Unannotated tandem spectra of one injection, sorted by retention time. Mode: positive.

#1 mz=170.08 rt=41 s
MZ & Height \\
134.060 & 14 \\
152.070 & 100 \\
170.081 & 35 \\

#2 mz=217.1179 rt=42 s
MZ & Height \\
84.045 & 2 \\
116.071 & 100 \\
199.108 & 10 \\
217.118 & 39 \\

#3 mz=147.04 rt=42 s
MZ & Height \\
84.045 & 2 \\
84.081 & 100 \\
91.055 & 4 \\
101.115 & 3 \\
119.049 & 26 \\
130.050 & 3 \\
130.086 & 60 \\
147.044 & 9 \\

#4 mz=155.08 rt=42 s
MZ & Height \\
95.061 & 32 \\
109.076 & 7 \\
137.071 & 100 \\
155.081 & 41 \\

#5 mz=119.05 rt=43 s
MZ & Height \\
91.055 & 100 \\
102.063 & 4 \\
119.049 & 55 \\

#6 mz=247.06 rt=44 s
MZ & Height \\
84.045 & 2 \\
86.097 & 100 \\
101.024 & 4 \\
118.086 & 5 \\
148.060 & 8 \\
183.112 & 10 \\
188.091 & 3 \\
201.121 & 3 \\
202.070 & 3 \\
211.107 & 2 \\
229.118 & 10 \\
247.057 & 31 \\

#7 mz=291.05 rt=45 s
MZ & Height \\
102.092 & 3 \\
159.028 & 17 \\
175.001 & 100 \\
291.049 & 44 \\

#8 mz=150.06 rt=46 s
MZ & Height \\
84.045 & 3 \\
86.097 & 2 \\
87.027 & 8 \\
102.055 & 25 \\
104.053 & 100 \\
105.963 & 2 \\
133.032 & 73 \\
150.058 & 16 \\

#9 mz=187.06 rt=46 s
MZ & Height \\
116.071 & 9 \\
145.007 & 14 \\
169.018 & 3 \\
170.001 & 1 \\
187.057 & 100 \\

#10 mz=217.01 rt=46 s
MZ & Height \\
84.045 & 2 \\
84.081 & 2 \\
86.097 & 3 \\
112.076 & 10 \\
116.071 & 100 \\
129.102 & 5 \\
130.086 & 2 \\
199.053 & 18 \\
199.107 & 14 \\
217.011 & 40 \\

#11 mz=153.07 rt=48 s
MZ & Height \\
110.035 & 100 \\
110.060 & 53 \\
122.024 & 22 \\
126.055 & 53 \\
128.046 & 24 \\
130.016 & 31 \\
136.040 & 30 \\

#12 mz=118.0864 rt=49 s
MZ & Height \\
83.050 & 2 \\
90.091 & 2 \\
98.013 & 3 \\
100.025 & 3 \\
100.076 & 15 \\
101.060 & 38 \\
107.018 & 3 \\
116.024 & 2 \\
118.086 & 100 \\

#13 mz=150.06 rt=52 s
MZ & Height \\
84.045 & 3 \\
87.027 & 8 \\
102.055 & 23 \\
104.053 & 100 \\
105.963 & 4 \\
133.032 & 72 \\
150.058 & 15 \\

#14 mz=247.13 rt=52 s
MZ & Height \\
84.045 & 13 \\
86.097 & 30 \\
101.023 & 4 \\
116.071 & 4 \\
118.086 & 100 \\
130.050 & 15 \\
148.060 & 6 \\
183.112 & 5 \\
184.097 & 22 \\
201.123 & 7 \\
229.064 & 5 \\
229.119 & 7 \\
230.102 & 24 \\
247.129 & 40 \\

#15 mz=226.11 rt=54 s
MZ & Height \\
83.049 & 7 \\
101.060 & 47 \\
108.045 & 31 \\
126.055 & 100 \\
140.033 & 6 \\
153.054 & 93 \\
162.090 & 6 \\
165.090 & 6 \\
180.064 & 7 \\
180.101 & 63 \\
190.048 & 8 \\
208.060 & 21 \\
208.095 & 22 \\
209.080 & 80 \\

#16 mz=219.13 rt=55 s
MZ & Height \\
86.097 & 44 \\
87.056 & 4 \\
116.964 & 2 \\
118.087 & 2 \\
128.107 & 4 \\
132.102 & 99 \\
134.974 & 2 \\
159.049 & 3 \\
168.054 & 10 \\
173.128 & 100 \\
190.067 & 14 \\
201.123 & 14 \\
219.134 & 39 \\

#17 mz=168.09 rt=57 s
MZ & Height \\
103.055 & 3 \\
105.061 & 2 \\
120.081 & 100 \\
121.084 & 26 \\
122.088 & 80 \\
131.049 & 2 \\
133.055 & 5 \\
144.997 & 2 \\
151.065 & 3 \\
168.091 & 10 \\

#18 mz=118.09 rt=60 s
MZ & Height \\
76.934 & 2 \\
83.050 & 3 \\
91.054 & 2 \\
95.050 & 12 \\
99.044 & 1 \\
100.025 & 2 \\
100.076 & 12 \\
101.060 & 35 \\
105.045 & 1 \\
107.017 & 2 \\
118.086 & 100 \\

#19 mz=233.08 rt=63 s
MZ & Height \\
86.097 & 19 \\
132.102 & 21 \\
138.052 & 1 \\
151.060 & 1 \\
151.111 & 1 \\
160.065 & 1 \\
169.133 & 1 \\
173.073 & 1 \\
187.086 & 7 \\
187.144 & 18 \\
195.085 & 1 \\
205.055 & 1 \\
215.139 & 9 \\
233.077 & 100 \\

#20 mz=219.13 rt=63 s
MZ & Height \\
86.097 & 41 \\
87.056 & 3 \\
105.066 & 2 \\
120.081 & 2 \\
128.107 & 4 \\
132.102 & 99 \\
168.054 & 5 \\
173.128 & 100 \\
181.062 & 3 \\
190.067 & 13 \\
201.123 & 15 \\
219.134 & 42 \\

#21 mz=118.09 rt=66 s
MZ & Height \\
76.933 & 1 \\
83.050 & 3 \\
94.944 & 2 \\
95.050 & 2 \\
100.025 & 4 \\
100.076 & 11 \\
101.060 & 33 \\
118.086 & 100 \\

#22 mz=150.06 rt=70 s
MZ & Height \\
84.045 & 2 \\
87.027 & 4 \\
102.055 & 25 \\
104.053 & 100 \\
105.963 & 11 \\
116.966 & 7 \\
133.032 & 74 \\
139.982 & 3 \\
150.058 & 14 \\

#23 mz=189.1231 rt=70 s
MZ & Height \\
75.056 & 13 \\
86.097 & 67 \\
132.102 & 70 \\
143.118 & 100 \\
171.113 & 2 \\
189.123 & 8 \\

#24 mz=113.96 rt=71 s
MZ & Height \\
79.055 & 6 \\
86.060 & 4 \\
90.948 & 100 \\
91.001 & 3 \\
91.058 & 2 \\
96.081 & 5 \\
108.958 & 24 \\
113.964 & 27 \\

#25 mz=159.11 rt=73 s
MZ & Height \\
88.969 & 3 \\
90.948 & 3 \\
100.076 & 100 \\
107.951 & 2 \\
125.961 & 3 \\
128.951 & 15 \\
135.945 & 8 \\
142.086 & 33 \\
146.961 & 11 \\
153.956 & 7 \\
159.113 & 15 \\

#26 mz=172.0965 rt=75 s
MZ & Height \\
81.070 & 6 \\
83.086 & 9 \\
98.097 & 3 \\
108.081 & 4 \\
109.065 & 10 \\
126.055 & 3 \\
126.091 & 100 \\
127.075 & 7 \\
130.966 & 7 \\
137.060 & 4 \\
148.977 & 12 \\
154.086 & 45 \\
155.070 & 4 \\
172.096 & 32 \\

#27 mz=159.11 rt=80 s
MZ & Height \\
100.076 & 100 \\
128.951 & 8 \\
135.945 & 5 \\
142.086 & 32 \\
146.961 & 4 \\
153.956 & 3 \\
159.113 & 15 \\

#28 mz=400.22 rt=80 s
MZ & Height \\
103.039 & 100 \\
103.076 & 12 \\
104.043 & 23 \\
133.086 & 5 \\
147.065 & 20 \\
191.091 & 11 \\
192.095 & 6 \\
207.122 & 5 \\
235.117 & 12 \\
279.143 & 22 \\
309.154 & 26 \\
354.183 & 7 \\
355.159 & 33 \\
400.218 & 70 \\

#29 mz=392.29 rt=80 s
MZ & Height \\
149.023 & 100 \\
150.027 & 47 \\
166.086 & 3 \\
167.034 & 25 \\
168.037 & 12 \\
280.162 & 3 \\
323.008 & 3 \\
369.011 & 3 \\

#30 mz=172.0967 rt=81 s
MZ & Height \\
81.070 & 9 \\
83.086 & 8 \\
107.951 & 3 \\
108.081 & 4 \\
109.065 & 14 \\
110.060 & 4 \\
126.091 & 100 \\
127.075 & 9 \\
130.966 & 8 \\
137.060 & 4 \\
148.977 & 18 \\
154.086 & 40 \\
155.070 & 9 \\
172.097 & 28 \\

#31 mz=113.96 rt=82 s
MZ & Height \\
79.055 & 6 \\
86.060 & 4 \\
90.948 & 100 \\
96.081 & 5 \\
97.065 & 2 \\
108.958 & 25 \\
113.964 & 28 \\

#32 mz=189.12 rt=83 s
MZ & Height \\
75.056 & 3 \\
86.097 & 82 \\
126.091 & 5 \\
132.102 & 100 \\
138.052 & 5 \\
143.118 & 86 \\
151.060 & 2 \\
160.066 & 3 \\
165.982 & 4 \\
189.123 & 10 \\

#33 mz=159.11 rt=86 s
MZ & Height \\
84.081 & 3 \\
88.969 & 12 \\
90.948 & 11 \\
100.076 & 100 \\
106.979 & 2 \\
107.951 & 10 \\
114.972 & 9 \\
125.961 & 14 \\
128.951 & 67 \\
135.945 & 35 \\
142.086 & 31 \\
146.961 & 47 \\
153.956 & 28 \\
159.113 & 15 \\

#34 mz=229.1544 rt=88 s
MZ & Height \\
86.097 & 52 \\
116.071 & 100 \\
229.154 & 44 \\

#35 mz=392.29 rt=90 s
MZ & Height \\
113.133 & 3 \\
149.023 & 100 \\
150.027 & 49 \\
166.086 & 3 \\
167.034 & 27 \\
168.037 & 13 \\
280.161 & 2 \\

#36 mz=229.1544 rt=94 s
MZ & Height \\
86.097 & 51 \\
116.071 & 100 \\
229.154 & 29 \\

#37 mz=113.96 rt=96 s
MZ & Height \\
79.055 & 6 \\
86.060 & 3 \\
90.948 & 100 \\
91.058 & 2 \\
96.081 & 5 \\
108.958 & 25 \\
113.964 & 29 \\

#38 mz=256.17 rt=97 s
MZ & Height \\
89.060 & 49 \\
133.086 & 54 \\
151.096 & 5 \\
177.112 & 11 \\
195.122 & 4 \\
239.149 & 100 \\

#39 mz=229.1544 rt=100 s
MZ & Height \\
86.097 & 51 \\
116.071 & 100 \\
229.154 & 27 \\

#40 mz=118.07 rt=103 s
MZ & Height \\
76.934 & 39 \\
90.948 & 14 \\
91.055 & 74 \\
94.944 & 12 \\
100.025 & 10 \\
100.076 & 46 \\
101.060 & 100 \\

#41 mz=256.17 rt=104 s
MZ & Height \\
89.060 & 50 \\
133.086 & 54 \\
151.097 & 6 \\
177.112 & 11 \\
195.122 & 3 \\
239.149 & 100 \\

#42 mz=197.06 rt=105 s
MZ & Height \\
116.071 & 3 \\
120.081 & 5 \\
126.044 & 3 \\
134.096 & 5 \\
137.060 & 6 \\
139.051 & 4 \\
146.041 & 20 \\
151.087 & 4 \\
155.046 & 8 \\
156.969 & 4 \\
159.049 & 11 \\
168.054 & 100 \\
179.081 & 4 \\
197.057 & 67 \\

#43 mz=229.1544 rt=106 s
MZ & Height \\
86.097 & 50 \\
116.071 & 100 \\
229.154 & 27 \\

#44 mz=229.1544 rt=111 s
MZ & Height \\
86.097 & 46 \\
116.071 & 100 \\
229.154 & 25 \\

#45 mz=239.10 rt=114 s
MZ & Height \\
89.060 & 100 \\
94.029 & 3 \\
107.070 & 3 \\
112.076 & 3 \\
133.086 & 60 \\
151.096 & 5 \\
165.102 & 5 \\
176.070 & 6 \\
177.112 & 8 \\
193.097 & 24 \\
195.123 & 4 \\
211.107 & 18 \\
221.092 & 4 \\

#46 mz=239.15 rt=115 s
MZ & Height \\
89.060 & 100 \\
94.029 & 4 \\
107.071 & 3 \\
112.076 & 4 \\
133.086 & 64 \\
151.096 & 5 \\
165.102 & 6 \\
176.070 & 6 \\
177.112 & 7 \\
193.097 & 33 \\
195.123 & 4 \\
211.107 & 22 \\
221.093 & 4 \\
239.149 & 19 \\

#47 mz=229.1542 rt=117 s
MZ & Height \\
86.097 & 45 \\
116.071 & 100 \\
229.154 & 26 \\

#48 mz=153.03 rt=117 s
MZ & Height \\
89.007 & 3 \\
91.023 & 2 \\
98.013 & 16 \\
104.031 & 3 \\
107.018 & 5 \\
111.020 & 7 \\
113.036 & 4 \\
120.026 & 21 \\
124.028 & 10 \\
133.033 & 100 \\
139.033 & 4 \\
142.039 & 9 \\
150.991 & 6 \\
153.031 & 32 \\

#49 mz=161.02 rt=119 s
MZ & Height \\
101.079 & 8 \\
112.017 & 33 \\
114.971 & 11 \\
116.963 & 21 \\
118.017 & 9 \\
119.007 & 9 \\
127.022 & 6 \\
132.014 & 100 \\
132.958 & 9 \\
134.974 & 24 \\
137.987 & 36 \\
138.014 & 7 \\
141.019 & 73 \\
161.017 & 28 \\

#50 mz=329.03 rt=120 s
MZ & Height \\
103.039 & 2 \\
130.982 & 1 \\
156.997 & 3 \\
187.008 & 3 \\
201.023 & 11 \\
213.024 & 6 \\
222.106 & 1 \\
227.004 & 5 \\
227.039 & 11 \\
241.055 & 3 \\
266.132 & 1 \\
271.029 & 38 \\
285.045 & 3 \\
329.034 & 100 \\

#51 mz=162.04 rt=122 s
MZ & Height \\
79.949 & 3 \\
94.029 & 18 \\
98.013 & 3 \\
107.998 & 3 \\
115.970 & 13 \\
120.026 & 16 \\
120.081 & 4 \\
125.979 & 3 \\
133.033 & 100 \\
138.986 & 51 \\
142.021 & 4 \\
142.038 & 6 \\
153.031 & 83 \\
162.036 & 73 \\

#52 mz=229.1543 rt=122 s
MZ & Height \\
86.097 & 46 \\
116.071 & 100 \\
229.154 & 27 \\

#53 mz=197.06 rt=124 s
MZ & Height \\
126.044 & 3 \\
130.086 & 2 \\
133.033 & 2 \\
134.096 & 10 \\
139.051 & 5 \\
146.041 & 19 \\
155.045 & 5 \\
156.969 & 3 \\
159.049 & 8 \\
165.066 & 4 \\
168.054 & 100 \\
197.057 & 66 \\

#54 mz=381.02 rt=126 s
MZ & Height \\
120.081 & 3 \\
178.979 & 3 \\
256.956 & 40 \\
270.971 & 5 \\
274.966 & 13 \\
288.982 & 5 \\
292.977 & 4 \\
298.962 & 5 \\
306.993 & 3 \\
316.977 & 100 \\
334.988 & 94 \\
339.994 & 13 \\
352.999 & 23 \\
358.004 & 13 \\

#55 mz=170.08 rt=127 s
MZ & Height \\
79.055 & 4 \\
81.070 & 19 \\
84.081 & 2 \\
95.050 & 3 \\
96.081 & 22 \\
98.097 & 6 \\
109.016 & 2 \\
109.065 & 7 \\
124.039 & 2 \\
124.076 & 100 \\
127.075 & 7 \\
142.086 & 6 \\
152.070 & 3 \\
170.081 & 39 \\

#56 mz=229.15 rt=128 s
MZ & Height \\
86.097 & 43 \\
94.029 & 4 \\
116.071 & 100 \\

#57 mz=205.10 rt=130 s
MZ & Height \\
118.065 & 3 \\
140.030 & 5 \\
144.081 & 5 \\
145.022 & 8 \\
146.060 & 32 \\
154.027 & 14 \\
159.092 & 4 \\
167.035 & 6 \\
188.070 & 100 \\

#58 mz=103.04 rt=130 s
MZ & Height \\
84.960 & 5 \\
85.029 & 5 \\
86.097 & 16 \\
92.000 & 3 \\
103.039 & 100 \\

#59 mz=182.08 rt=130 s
MZ & Height \\
100.076 & 10 \\
119.049 & 2 \\
123.044 & 4 \\
136.076 & 62 \\
141.102 & 15 \\
147.044 & 3 \\
164.070 & 100 \\
165.054 & 10 \\
182.080 & 5 \\

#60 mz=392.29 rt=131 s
MZ & Height \\
149.023 & 100 \\
150.027 & 49 \\
167.034 & 22 \\
168.037 & 11 \\
280.161 & 3 \\

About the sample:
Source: Homo sapiens
Instrument: Q Exactive
Material: feces
Method: Q Exactive
Title: AMG SeedGrant
